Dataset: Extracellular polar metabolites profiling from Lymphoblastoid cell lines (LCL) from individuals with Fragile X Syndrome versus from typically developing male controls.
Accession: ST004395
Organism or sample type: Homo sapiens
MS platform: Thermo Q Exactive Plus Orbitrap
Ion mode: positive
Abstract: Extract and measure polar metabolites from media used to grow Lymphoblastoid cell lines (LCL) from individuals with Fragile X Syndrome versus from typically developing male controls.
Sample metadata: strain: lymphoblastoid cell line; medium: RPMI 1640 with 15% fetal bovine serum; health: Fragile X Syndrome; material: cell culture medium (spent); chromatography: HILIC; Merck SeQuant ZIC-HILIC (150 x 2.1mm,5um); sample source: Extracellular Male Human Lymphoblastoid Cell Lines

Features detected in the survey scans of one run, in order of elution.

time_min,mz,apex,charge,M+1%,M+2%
5.49,187.108,6.1e4,-,-,-
5.49,240.142,4.9e4,-,-,-
5.51,291.116,2.1e5,-,-,-
5.51,321.111,1.5e5,-,-,-
5.51,258.991,1.1e5,-,-,-
5.51,200.164,1.0e5,-,-,-
5.51,141.983,9.8e4,-,-,-
5.51,111.020,8.4e4,-,-,-
5.51,156.102,7.7e4,-,-,-
5.51,137.071,7.5e4,-,-,-
5.51,236.055,6.3e4,-,-,-
5.51,210.112,5.0e4,-,-,-
5.51,163.133,4.4e4,-,-,-
5.51,123.067,3.8e4,-,-,-
5.54,492.122,1.2e5,-,-,-
5.54,129.055,5.8e4,-,-,-
5.54,140.037,4.8e4,-,-,-
5.54,104.037,4.5e4,-,-,-
5.54,320.134,4.2e4,-,-,-
5.54,127.062,3.2e4,-,-,-
5.56,182.058,9.4e4,-,-,-
5.56,157.097,7.8e4,-,-,-
5.56,216.123,4.1e4,-,-,-
5.56,251.054,3.6e4,-,-,-
5.59,277.284,1.8e5,-,-,-
5.59,177.058,1.2e5,-,-,-
5.59,164.070,1.1e5,-,-,-
5.59,113.112,5.8e4,-,-,-
5.59,357.087,5.7e4,-,-,-
5.59,710.199,4.0e4,-,-,-
5.61,166.086,3.4e5,-,-,-
5.61,244.097,3.2e5,-,-,-
5.61,158.096,2.8e5,-,-,-
5.61,152.070,2.5e5,-,-,-
5.61,186.087,2.4e5,-,-,-
5.61,151.144,1.5e5,-,-,-
5.61,216.066,6.4e4,-,-,-
5.61,161.096,6.4e4,-,-,-
5.61,134.117,5.8e4,-,-,-
5.61,260.071,4.7e4,-,-,-
5.63,140.986,3.5e5,-,-,-
5.63,261.120,1.1e5,-,-,-
5.63,341.041,9.1e4,-,-,-
5.63,184.060,7.8e4,-,-,-
5.63,160.152,4.9e4,-,-,-
5.66,190.126,5.3e4,-,-,-
5.68,123.055,3.4e5,-,-,-
5.68,85.029,2.3e5,-,-,-
5.68,171.076,1.9e5,-,-,-
5.68,268.022,1.7e5,-,-,-
5.68,269.020,8.8e4,-,-,-
5.68,181.053,7.8e4,-,-,-
5.68,273.938,7.2e4,-,-,-
5.68,110.097,6.2e4,-,-,-
5.70,325.038,3.6e5,-,-,-
5.70,227.102,2.0e5,-,-,-
5.70,319.059,1.0e5,-,-,-
5.70,370.233,9.1e4,-,-,-
5.70,412.155,7.9e4,-,-,-
5.70,170.129,6.9e4,-,-,-
5.70,185.184,5.8e4,-,-,-
5.73,160.097,3.3e5,-,-,-
5.73,79.042,3.1e5,-,-,-
5.73,317.063,2.2e5,-,-,-
5.73,303.056,1.7e5,-,-,-
5.73,339.045,1.6e5,-,-,-
5.73,215.040,1.4e5,-,-,-
5.73,385.101,8.4e4,-,-,-
5.73,70.074,8.0e4,-,-,-
5.73,360.085,7.3e4,-,-,-
5.75,358.090,2.8e5,-,-,-
5.75,174.112,1.4e5,-,-,-
5.75,234.071,9.4e4,-,-,-
5.75,353.210,9.3e4,-,-,-
5.75,380.072,9.2e4,-,-,-
5.75,236.072,8.7e4,-,-,-
5.75,157.045,7.7e4,-,-,-
5.77,131.089,3.8e5,-,-,-
5.77,122.081,3.6e5,-,-,-
5.77,132.109,3.0e5,-,-,-
5.80,87.094,2.8e5,-,-,-
5.80,307.043,2.5e5,-,-,-
5.80,288.191,1.7e5,-,-,-
5.80,357.001,1.6e5,-,-,-
5.82,262.128,1.4e5,-,-,-
5.82,151.056,1.3e5,-,-,-
5.82,531.350,1.3e5,-,-,-
5.82,137.107,1.2e5,-,-,-
5.85,87.027,3.5e5,-,-,-
5.85,337.072,2.5e5,-,-,-
5.85,175.071,1.5e5,-,-,-
5.85,280.139,1.4e5,-,-,-
5.85,307.064,1.3e5,-,-,-
5.85,158.040,1.2e5,-,-,-
5.87,227.079,1.2e5,-,-,-
5.87,172.169,6.4e4,-,-,-
5.89,203.014,1.5e5,-,-,-
5.89,132.081,1.4e5,-,-,-
5.89,247.004,8.8e4,-,-,-
5.89,170.060,6.4e4,-,-,-
5.92,118.098,3.5e5,-,-,-
5.92,249.061,2.6e5,-,-,-
5.92,176.139,2.5e5,-,-,-
5.92,144.081,2.2e5,-,-,-
5.92,151.058,1.5e5,-,-,-
5.92,190.155,1.4e5,-,-,-
5.92,276.107,1.4e5,-,-,-
5.92,126.103,1.3e5,-,-,-
5.92,355.028,1.3e5,-,-,-
5.92,89.108,1.2e5,-,-,-
5.92,105.037,9.5e4,-,-,-
5.92,177.134,9.0e4,-,-,-
5.92,170.081,8.9e4,-,-,-
5.92,169.097,8.7e4,-,-,-
5.92,228.232,8.1e4,-,-,-
5.94,194.022,2.9e5,-,-,-
5.94,194.117,2.1e5,-,-,-
5.94,299.121,8.7e4,-,-,-
5.94,213.123,7.5e4,-,-,-
5.96,159.091,3.1e5,-,-,-
5.96,189.087,2.0e5,-,-,-
5.96,141.983,1.1e5,-,-,-
5.96,130.065,1.1e5,-,-,-
5.96,162.076,9.2e4,-,-,-
5.96,277.199,8.6e4,-,-,-
5.96,368.424,6.7e4,-,-,-
5.96,201.087,6.5e4,-,-,-
5.96,218.139,4.6e4,-,-,-
5.99,248.149,2.8e5,-,-,-
5.99,157.076,2.3e5,-,-,-
5.99,175.119,1.1e5,-,-,-
5.99,157.045,7.1e4,-,-,-
5.99,72.045,7.1e4,-,-,-
5.99,108.056,3.6e4,-,-,-
6.01,112.088,3.5e5,-,-,-
6.01,89.071,8.2e4,-,-,-
6.01,145.133,7.8e4,-,-,-
6.01,334.222,7.5e4,-,-,-
6.01,114.128,7.2e4,-,-,-
6.01,175.086,6.6e4,-,-,-
6.01,164.092,6.2e4,-,-,-
6.01,164.082,5.6e4,-,-,-
6.04,663.452,5.0e4,-,-,-
6.04,168.149,4.1e4,-,-,-
6.04,326.377,3.9e4,-,-,-
6.06,258.108,2.6e5,-,-,-
6.06,100.051,1.6e5,-,-,-
6.06,210.196,8.1e4,-,-,-
6.06,234.144,5.9e4,-,-,-
6.06,147.055,4.7e4,-,-,-
6.06,226.107,4.1e4,-,-,-
6.06,140.143,3.7e4,-,-,-
6.08,169.058,2.7e5,-,-,-
6.08,502.315,7.0e4,-,-,-
6.08,285.200,4.7e4,-,-,-
6.08,186.061,4.2e4,-,-,-
6.08,118.032,4.0e4,-,-,-
6.08,245.082,3.3e4,-,-,-
6.08,152.107,3.1e4,-,-,-
6.11,119.016,1.9e5,-,-,-
6.11,220.011,1.2e5,-,-,-
6.11,113.103,6.5e4,-,-,-
6.11,240.959,6.1e4,-,-,-
6.11,221.095,5.4e4,-,-,-
6.11,168.113,4.5e4,-,-,-
6.11,208.133,3.9e4,-,-,-
6.11,303.166,3.8e4,-,-,-
6.11,132.056,3.6e4,-,-,-
6.11,170.154,3.5e4,-,-,-
6.11,203.081,3.0e4,-,-,-
6.13,160.108,2.8e5,-,-,-
6.13,144.065,1.3e5,-,-,-
6.13,146.980,1.2e5,-,-,-
6.13,167.081,9.1e4,-,-,-
6.13,200.103,6.6e4,-,-,-
6.13,185.184,5.7e4,-,-,-
6.13,241.993,5.1e4,-,-,-
6.13,173.092,4.8e4,-,-,-
6.13,282.048,4.4e4,-,-,-
6.13,188.129,4.3e4,-,-,-
6.13,161.092,4.1e4,-,-,-
6.16,266.074,2.6e5,-,-,-
6.16,178.086,2.5e5,-,-,-
6.16,222.097,2.2e5,-,-,-
6.16,244.092,2.0e5,-,-,-
6.16,126.055,1.2e5,-,-,-
6.16,267.155,1.1e5,-,-,-
6.16,199.063,1.1e5,-,-,-
6.16,168.065,9.4e4,-,-,-
6.16,169.076,6.7e4,-,-,-
6.16,188.092,4.7e4,-,-,-
6.16,154.122,3.5e4,-,-,-
6.16,221.045,3.4e4,-,-,-
6.18,186.076,2.2e5,-,-,-
6.18,157.061,1.4e5,-,-,-
6.18,236.149,6.5e4,-,-,-
6.18,250.079,4.9e4,-,-,-
6.18,86.084,3.8e4,-,-,-
6.18,232.118,3.7e4,-,-,-
6.18,136.043,3.6e4,-,-,-
